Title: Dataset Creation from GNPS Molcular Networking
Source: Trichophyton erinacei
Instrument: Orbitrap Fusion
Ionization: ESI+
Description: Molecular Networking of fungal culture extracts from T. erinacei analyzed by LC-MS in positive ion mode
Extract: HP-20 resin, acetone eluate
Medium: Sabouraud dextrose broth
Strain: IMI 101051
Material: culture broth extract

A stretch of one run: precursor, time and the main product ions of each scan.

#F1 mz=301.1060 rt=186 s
mass_to_charge: [198.120, 154.026, 171.055, 255.033, 199.119, 143.104, 243.977, 256.012, 209.015, 153.064, 233.155, 108.138]
int: [100, 61, 31, 13, 9, 7, 6, 5, 5, 5, 4, 4]

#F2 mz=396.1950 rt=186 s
mass_to_charge: [378.212, 322.257, 379.217, 377.136, 360.163, 368.168, 336.223, 306.191, 211.126, 348.364, 331.089, 369.174, 361.083, 351.165, 359.073, 367.191, 323.151, 366.331]
int: [100, 88, 57, 46, 36, 31, 29, 28, 27, 24, 22, 22, 17, 14, 14, 13, 13, 12]

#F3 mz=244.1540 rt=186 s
mass_to_charge: [169.065, 141.136, 170.046, 147.050]
int: [100, 23, 13, 4]

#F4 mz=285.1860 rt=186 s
mass_to_charge: [171.081, 268.096, 116.125, 172.101, 173.058, 189.062, 183.066, 143.112, 269.124, 86.122, 267.323, 168.959]
int: [100, 57, 51, 35, 17, 14, 11, 10, 9, 5, 3, 3]

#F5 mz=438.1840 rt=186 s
mass_to_charge: [421.183, 420.143, 419.185, 373.159, 402.118, 410.236, 403.193, 390.187, 393.122, 411.190, 372.179, 325.200, 324.222, 394.078, 295.206, 364.122, 366.931, 392.123]
int: [100, 96, 50, 36, 29, 26, 25, 16, 15, 13, 12, 12, 12, 11, 11, 11, 10, 10]

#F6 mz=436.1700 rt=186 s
mass_to_charge: [418.173, 419.135, 417.169, 407.126, 400.083, 408.198, 370.140, 389.192, 392.158, 409.167, 373.150, 377.228, 393.261, 376.288, 420.087, 340.125, 399.247, 382.054]
int: [100, 67, 65, 27, 25, 18, 18, 17, 15, 14, 13, 13, 12, 11, 9, 9, 9, 8]

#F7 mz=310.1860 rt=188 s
mass_to_charge: [292.097, 166.060, 264.067, 293.058, 282.139, 178.084, 120.121, 132.143]
int: [100, 24, 23, 13, 12, 9, 8, 4]

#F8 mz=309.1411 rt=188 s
mass_to_charge: [263.145, 150.130, 210.208, 164.104, 196.147, 264.129, 165.043]
int: [100, 29, 28, 26, 22, 12, 3]

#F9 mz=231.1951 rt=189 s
mass_to_charge: [86.102, 185.169, 72.008, 213.190, 132.126, 203.238, 118.074, 213.818]
int: [100, 65, 46, 19, 16, 8, 6, 3]

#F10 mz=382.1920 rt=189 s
mass_to_charge: [354.193, 364.183, 355.130, 365.146, 337.273, 226.119, 284.084, 172.067, 227.051, 339.304]
int: [100, 76, 32, 14, 9, 6, 5, 3, 3, 3]

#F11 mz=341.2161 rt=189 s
mass_to_charge: [173.061, 226.140, 169.044, 323.140, 116.143, 254.120, 141.095, 244.045, 173.986, 324.037, 255.121]
int: [100, 41, 34, 17, 15, 13, 10, 9, 8, 4, 3]

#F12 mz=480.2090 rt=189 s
mass_to_charge: [462.237, 461.230, 452.250, 463.193, 351.296, 444.186, 414.168, 433.080, 451.194, 464.144, 238.181, 323.227, 443.170, 453.202, 420.123, 435.144, 324.127, 410.314]
int: [100, 39, 38, 31, 22, 20, 20, 12, 11, 11, 10, 10, 9, 9, 7, 7, 6, 6]

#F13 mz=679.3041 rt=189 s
mass_to_charge: [661.279, 631.281, 643.319, 662.249, 632.245, 644.272, 319.176, 660.552, 286.144, 301.138, 564.318]
int: [100, 83, 53, 34, 27, 13, 5, 4, 4, 4, 3]

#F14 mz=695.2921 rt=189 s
mass_to_charge: [678.277, 677.271, 659.111, 660.277, 507.251, 647.283, 635.210, 665.254, 534.019, 631.312, 624.255, 686.406, 629.146, 634.296, 642.211, 584.159, 581.096, 582.542]
int: [100, 73, 36, 27, 18, 17, 13, 13, 12, 11, 11, 10, 9, 9, 9, 8, 8, 8]

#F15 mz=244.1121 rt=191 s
mass_to_charge: [198.144, 199.137, 171.062, 226.114]
int: [100, 14, 13, 5]

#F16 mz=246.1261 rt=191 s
mass_to_charge: [216.153, 199.123, 228.126, 156.055, 210.098, 157.982, 198.085, 112.063, 97.090, 184.052, 200.120, 229.074, 217.080, 172.134, 186.032, 202.117, 169.079, 168.055]
int: [100, 83, 45, 45, 18, 17, 16, 15, 15, 15, 14, 14, 14, 14, 12, 12, 10, 10]

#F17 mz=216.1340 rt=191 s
mass_to_charge: [120.067, 97.084, 198.067, 199.044, 130.009, 188.218, 118.077, 145.113, 174.123, 158.109, 105.059, 157.031, 119.118, 171.143, 156.164, 146.067, 199.930, 131.077]
int: [100, 92, 78, 76, 73, 37, 30, 30, 28, 23, 20, 20, 16, 9, 7, 7, 6, 5]

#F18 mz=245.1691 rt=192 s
mass_to_charge: [128.104, 227.141, 199.154, 132.014, 181.140, 129.086, 85.941, 200.123, 228.015]
int: [100, 56, 50, 15, 11, 8, 6, 5, 4]

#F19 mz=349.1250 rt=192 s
mass_to_charge: [301.096, 304.188, 331.115, 320.147, 330.130, 305.143, 302.113, 303.119, 321.222, 276.106, 110.086, 313.264, 286.152, 322.107, 332.091, 289.042, 306.117, 210.038]
int: [100, 70, 41, 26, 21, 14, 13, 7, 7, 6, 6, 5, 5, 4, 4, 4, 3, 3]

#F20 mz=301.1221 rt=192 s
mass_to_charge: [198.112, 154.042, 171.058, 255.124, 244.112, 256.105, 283.090, 130.060, 208.952, 233.209, 143.134, 205.092]
int: [100, 50, 21, 13, 8, 7, 4, 3, 3, 3, 3, 3]

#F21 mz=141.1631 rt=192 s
mass_to_charge: [96.070, 113.052, 70.034, 124.093, 98.081]
int: [100, 94, 64, 8, 6]

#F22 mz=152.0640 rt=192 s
mass_to_charge: [134.103, 133.088, 124.098, 123.107, 121.104, 96.062, 110.080, 109.101, 122.068]
int: [100, 38, 32, 15, 10, 5, 4, 4, 3]

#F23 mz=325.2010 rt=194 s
mass_to_charge: [297.183, 298.144, 169.138, 226.127, 250.163, 254.147, 197.122]
int: [100, 14, 14, 12, 9, 6, 4]

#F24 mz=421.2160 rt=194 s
mass_to_charge: [373.173, 403.185, 378.187, 404.166, 352.195, 355.114, 385.181, 225.136, 374.199, 354.108, 384.109, 375.193, 402.183, 234.192, 393.207, 379.183, 334.220, 412.656]
int: [100, 70, 45, 30, 20, 17, 11, 11, 11, 11, 10, 9, 9, 8, 8, 7, 7, 7]

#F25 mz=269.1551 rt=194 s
mass_to_charge: [251.155, 155.016, 115.065, 127.122, 252.158, 212.158]
int: [100, 62, 47, 22, 12, 11]

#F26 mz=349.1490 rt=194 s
mass_to_charge: [301.123, 331.128, 304.182, 330.155, 320.111, 332.120, 302.009, 321.117, 305.169, 303.125, 313.065]
int: [100, 31, 28, 17, 15, 14, 8, 6, 6, 4, 4]

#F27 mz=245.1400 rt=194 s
mass_to_charge: [227.143, 128.089, 199.171, 181.131, 86.023, 132.093, 209.041, 228.052, 174.061, 200.090, 129.009]
int: [100, 99, 69, 22, 18, 10, 9, 7, 6, 6, 5]

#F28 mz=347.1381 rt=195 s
mass_to_charge: [329.188, 281.136, 330.121, 304.221, 299.098, 319.106, 311.088, 287.120, 317.164, 283.271, 320.010, 302.189, 288.077, 222.102, 306.067, 305.200, 276.035, 230.188]
int: [100, 35, 29, 28, 16, 11, 11, 7, 7, 5, 5, 4, 4, 4, 4, 4, 3, 3]

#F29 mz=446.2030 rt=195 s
mass_to_charge: [418.179, 419.151, 428.158, 188.140, 318.161, 401.218, 299.137, 290.163, 429.185]
int: [100, 19, 19, 19, 9, 6, 5, 4, 3]

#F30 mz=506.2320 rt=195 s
mass_to_charge: [318.147, 189.095, 336.131, 431.164, 319.175, 171.031, 488.196, 290.150, 261.210, 337.075]
int: [100, 29, 26, 15, 15, 15, 7, 5, 4, 3]

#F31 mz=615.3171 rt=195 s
mass_to_charge: [579.213, 596.228, 578.277, 597.226, 598.247, 549.185, 548.213, 580.166, 561.247, 550.158, 560.265, 562.193, 570.262, 472.185, 470.216, 567.281, 571.209, 471.142]
int: [100, 96, 95, 86, 79, 56, 54, 48, 22, 21, 19, 17, 17, 15, 12, 10, 9, 9]

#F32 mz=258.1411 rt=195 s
mass_to_charge: [212.107, 210.139, 165.124, 240.082, 230.043, 231.071, 229.105, 241.143, 182.115, 216.126, 164.074, 213.054, 214.104, 142.993, 215.117, 211.108, 97.055, 239.185]
int: [100, 80, 53, 45, 31, 29, 22, 19, 18, 18, 16, 16, 16, 15, 15, 15, 14, 14]

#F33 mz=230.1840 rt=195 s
mass_to_charge: [98.095, 212.177, 86.102, 170.073, 100.117, 174.080, 202.184, 186.131, 203.171, 194.177, 128.154, 140.043, 183.185, 152.184, 116.092, 170.929, 184.154, 214.227]
int: [100, 86, 74, 29, 21, 21, 20, 19, 19, 15, 15, 14, 14, 14, 14, 13, 13, 13]

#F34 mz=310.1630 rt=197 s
mass_to_charge: [292.157, 264.138, 166.105, 282.147, 293.138, 120.126, 178.078, 132.103, 265.086]
int: [100, 27, 23, 13, 11, 9, 8, 4, 3]

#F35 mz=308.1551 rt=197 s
mass_to_charge: [290.193, 280.110, 220.068, 260.076, 291.113, 281.126, 262.054, 272.189, 218.231, 249.012, 265.987, 206.996, 196.113, 222.108, 239.187, 186.011, 170.014, 176.165]
int: [100, 47, 31, 28, 22, 17, 15, 13, 13, 12, 11, 10, 9, 9, 9, 8, 8, 7]

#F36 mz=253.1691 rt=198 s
mass_to_charge: [210.181, 211.135, 225.148, 236.141, 182.133, 138.162, 183.157, 194.104, 237.084, 226.129, 212.122, 112.074, 235.139, 140.126]
int: [100, 56, 44, 35, 34, 20, 8, 8, 8, 7, 5, 4, 4, 3]

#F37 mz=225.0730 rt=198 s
mass_to_charge: [194.971, 197.093, 182.143, 195.948, 180.012, 220.967, 207.066, 112.138, 208.092, 140.050, 181.088, 124.146, 206.180, 169.077, 153.958, 168.156, 84.054, 86.019]
int: [100, 29, 21, 17, 17, 15, 13, 12, 8, 8, 7, 6, 6, 6, 6, 6, 5, 4]

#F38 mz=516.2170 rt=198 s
mass_to_charge: [452.261, 351.218, 323.211, 415.219, 498.252, 453.195, 387.155, 238.165, 419.141, 336.233, 166.039, 352.142, 429.167, 324.132, 434.205, 451.216, 416.273, 302.032]
int: [100, 72, 49, 42, 32, 22, 21, 15, 13, 10, 10, 10, 9, 9, 9, 9, 6, 6]

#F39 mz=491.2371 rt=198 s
mass_to_charge: [434.221, 463.233, 406.270, 435.260, 238.212, 254.298, 464.149, 220.132, 210.082, 407.231, 473.073]
int: [100, 32, 29, 16, 11, 6, 5, 4, 4, 3, 3]

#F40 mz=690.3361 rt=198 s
mass_to_charge: [633.324, 562.273, 662.342, 634.297, 491.252, 434.194, 563.300, 406.281, 492.219, 534.292, 672.255, 663.304, 671.279, 644.414, 508.375, 435.265]
int: [100, 60, 36, 34, 26, 19, 16, 11, 10, 10, 10, 10, 8, 5, 5, 4]

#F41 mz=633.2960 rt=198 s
mass_to_charge: [562.254, 563.218, 605.339, 491.264, 434.249, 534.262]
int: [100, 17, 13, 10, 10, 4]

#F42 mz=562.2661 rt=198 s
mass_to_charge: [491.275, 534.263, 492.221, 535.328, 434.254, 406.219]
int: [100, 44, 33, 15, 9, 5]

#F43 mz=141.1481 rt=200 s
mass_to_charge: [113.098, 96.053, 70.075, 124.071, 114.051, 98.022, 123.109]
int: [100, 94, 39, 25, 13, 12, 3]

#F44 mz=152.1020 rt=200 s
mass_to_charge: [134.082, 124.118, 133.038, 123.142, 110.026, 121.975]
int: [100, 17, 14, 9, 7, 5]

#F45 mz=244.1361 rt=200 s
mass_to_charge: [198.131, 199.092, 171.071, 226.086]
int: [100, 17, 13, 3]

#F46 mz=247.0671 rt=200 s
mass_to_charge: [216.031, 156.074, 228.077, 199.062, 229.119, 97.027, 158.148, 216.970, 200.068, 157.009, 210.121, 168.059, 202.206, 186.116, 112.031, 184.134, 198.138, 172.016]
int: [100, 49, 43, 31, 24, 21, 18, 18, 18, 16, 16, 16, 16, 15, 12, 11, 11, 8]

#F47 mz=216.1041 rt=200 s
mass_to_charge: [120.073, 199.114, 130.077, 198.162, 96.946, 188.153, 131.090, 174.068, 119.067, 118.080, 171.033, 105.065, 158.016, 187.120, 144.954, 169.066, 170.034, 146.066]
int: [100, 97, 90, 84, 67, 45, 28, 27, 25, 17, 16, 16, 14, 14, 14, 13, 12, 12]

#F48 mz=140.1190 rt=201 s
mass_to_charge: [122.075, 84.067, 112.078, 96.097, 123.076, 95.090, 97.038, 93.091]
int: [100, 98, 12, 8, 7, 4, 4, 3]

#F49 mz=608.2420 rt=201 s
mass_to_charge: [590.258, 591.282, 589.267, 572.256, 573.154, 571.117, 542.231, 464.168, 494.162, 266.202, 555.205, 554.226, 495.286, 563.294, 599.085, 581.263, 447.192, 585.298]
int: [100, 52, 50, 37, 19, 19, 12, 10, 9, 9, 9, 8, 7, 7, 7, 7, 6, 6]

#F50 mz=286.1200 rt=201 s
mass_to_charge: [189.091, 190.030, 211.047, 195.140]
int: [100, 17, 10, 5]

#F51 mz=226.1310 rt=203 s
mass_to_charge: [208.116, 196.076, 112.072, 136.132, 100.101, 178.102, 197.128, 190.151, 97.010, 162.070, 198.097, 84.100, 209.057, 179.054, 140.017, 207.146, 183.133, 137.075]
int: [100, 93, 82, 82, 63, 41, 22, 19, 16, 15, 14, 13, 10, 8, 7, 6, 6, 6]

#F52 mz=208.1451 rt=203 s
mass_to_charge: [164.051, 124.098, 109.007, 180.141, 110.006, 100.059, 112.061, 152.126, 190.127, 162.059, 140.105, 80.999, 165.014, 126.050, 84.078, 179.110, 82.040, 163.128]
int: [100, 44, 32, 32, 28, 24, 23, 18, 14, 13, 13, 10, 9, 6, 5, 5, 4, 3]

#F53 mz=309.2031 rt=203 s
mass_to_charge: [263.122, 164.146, 210.180, 196.135, 150.020, 264.161, 197.106, 165.158, 151.027, 96.085]
int: [100, 38, 31, 28, 26, 25, 4, 4, 4, 3]

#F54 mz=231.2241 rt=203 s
mass_to_charge: [86.079, 185.172, 72.060, 132.101, 213.098, 186.044, 117.929, 87.067]
int: [100, 81, 39, 23, 14, 12, 6, 6]

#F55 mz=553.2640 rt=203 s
mass_to_charge: [456.177, 286.143, 457.213, 189.156, 466.113, 343.134, 365.184, 268.110, 467.195, 535.278, 287.097, 344.059, 450.200, 382.327, 496.268, 181.089, 478.357, 211.069]
int: [100, 94, 34, 31, 27, 22, 19, 17, 11, 11, 9, 6, 6, 5, 5, 5, 4, 4]

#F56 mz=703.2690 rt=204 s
mass_to_charge: [418.149, 666.268, 685.291, 667.250, 684.218, 686.265, 419.025, 668.315, 693.688, 638.337, 675.264, 649.350, 636.196, 637.233, 648.113, 633.206, 517.226, 552.150]
int: [100, 71, 60, 43, 40, 38, 21, 17, 17, 15, 12, 12, 11, 10, 10, 10, 10, 9]

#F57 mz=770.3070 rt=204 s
mass_to_charge: [734.308, 704.306, 456.238, 751.281, 735.275, 705.279, 752.288, 753.272, 626.254, 733.313, 716.298, 457.257, 703.415, 286.133, 717.394, 627.271, 715.331]
int: [100, 70, 60, 31, 22, 17, 17, 16, 16, 10, 10, 9, 8, 7, 4, 4, 3]

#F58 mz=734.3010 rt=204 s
mass_to_charge: [456.169, 716.276, 286.141, 457.254, 546.106, 715.258, 717.304, 449.190]
int: [100, 27, 23, 18, 8, 7, 7, 5]

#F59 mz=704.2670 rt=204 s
mass_to_charge: [456.184, 457.134, 286.103, 686.294, 457.990]
int: [100, 20, 14, 4, 3]

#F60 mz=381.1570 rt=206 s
mass_to_charge: [363.134, 315.150, 362.136, 364.174, 345.113, 237.109, 316.114, 335.099, 272.211, 336.196, 352.186, 353.122, 320.130, 346.137, 354.101, 238.133, 195.228, 302.174]
int: [100, 65, 31, 23, 14, 10, 10, 9, 8, 7, 6, 6, 6, 5, 5, 4, 4, 4]

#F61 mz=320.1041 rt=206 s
mass_to_charge: [302.132, 194.100, 301.144, 291.169, 292.144, 176.069, 303.125, 272.058, 273.124, 275.231, 290.096, 293.132, 220.094, 274.156, 284.143, 260.096, 206.093, 259.070]
int: [100, 62, 31, 31, 30, 27, 26, 18, 15, 14, 14, 14, 12, 12, 12, 11, 10, 9]

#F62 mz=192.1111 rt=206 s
mass_to_charge: [164.046, 109.071, 165.040, 136.125, 146.083, 110.022, 96.052, 174.010, 146.984]
int: [100, 79, 12, 8, 6, 6, 6, 4, 3]

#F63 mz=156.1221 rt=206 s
mass_to_charge: [138.102, 112.076, 120.142, 70.042, 100.135, 84.079, 126.121, 110.087]
int: [100, 19, 13, 9, 7, 4, 3, 3]

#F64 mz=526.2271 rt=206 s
mass_to_charge: [508.201, 509.230, 507.224, 400.201, 461.174, 490.263, 466.129, 489.197, 428.164, 491.259, 399.265, 497.296, 398.154, 382.171, 496.169, 364.117, 498.210, 381.182]
int: [100, 74, 68, 44, 22, 22, 19, 16, 13, 13, 13, 11, 11, 11, 11, 10, 10, 10]

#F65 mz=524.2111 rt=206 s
mass_to_charge: [506.172, 507.161, 488.199, 458.236, 489.213, 461.187, 428.162, 476.246, 478.238, 410.073, 497.284, 399.157, 362.110, 508.117, 460.113, 480.104, 496.375, 319.131]
int: [100, 72, 22, 19, 18, 14, 10, 8, 8, 7, 7, 7, 7, 7, 6, 6, 5, 5]

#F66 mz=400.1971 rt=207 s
mass_to_charge: [382.157, 308.217, 322.220, 301.110, 383.167, 302.056, 364.222, 346.155, 309.226, 255.241, 186.149, 256.139, 355.174, 215.183, 296.029, 283.188, 323.115, 365.166]
int: [100, 67, 56, 52, 50, 33, 32, 31, 30, 23, 20, 17, 17, 17, 14, 13, 12, 12]

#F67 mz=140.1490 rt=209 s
mass_to_charge: [122.072, 84.073, 96.119, 112.145, 123.003, 111.135, 93.052]
int: [100, 96, 12, 11, 7, 5, 3]

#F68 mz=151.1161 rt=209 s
mass_to_charge: [133.025, 134.067, 121.111, 109.146, 107.051, 122.093, 110.086, 108.112, 124.085, 94.946]
int: [100, 52, 44, 31, 30, 22, 18, 13, 11, 4]

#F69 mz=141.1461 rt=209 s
mass_to_charge: [113.045, 96.079, 70.049, 124.155, 85.948, 95.040, 123.073, 99.106, 67.988]
int: [100, 65, 49, 25, 8, 4, 4, 4, 3]

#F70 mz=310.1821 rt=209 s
mass_to_charge: [292.139, 264.133, 166.042, 293.080, 282.100, 178.068, 120.162, 265.048, 132.102, 283.031, 167.137]
int: [100, 29, 22, 20, 13, 11, 9, 5, 5, 4, 3]

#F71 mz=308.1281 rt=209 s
mass_to_charge: [290.097, 291.045, 280.137, 262.122, 265.127, 259.952, 281.155, 263.146, 278.084, 236.984, 193.114, 266.256, 292.243, 220.038, 279.044, 242.207, 180.121, 109.985]
int: [100, 86, 57, 47, 45, 41, 38, 28, 23, 22, 21, 17, 15, 14, 13, 13, 12, 12]

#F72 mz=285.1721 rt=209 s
mass_to_charge: [115.126, 268.056, 171.035, 172.038, 189.123, 116.117]
int: [100, 20, 12, 6, 5, 4]

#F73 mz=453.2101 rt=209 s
mass_to_charge: [435.210, 426.194, 425.260, 436.214, 382.157, 282.120, 408.250, 325.228, 382.997, 311.049, 351.177, 424.409, 409.152, 340.069, 339.062, 211.035, 355.005, 341.152]
int: [100, 62, 61, 23, 14, 11, 11, 10, 6, 6, 6, 5, 4, 4, 4, 4, 3, 3]

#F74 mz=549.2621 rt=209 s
mass_to_charge: [530.221, 532.241, 531.214, 396.160, 513.297, 437.202, 512.210, 353.295, 378.367, 267.162, 419.025, 234.061, 436.255, 434.206, 480.214, 483.894, 435.212, 514.205]
int: [100, 89, 82, 67, 44, 42, 42, 41, 36, 34, 34, 31, 31, 30, 29, 27, 24, 23]
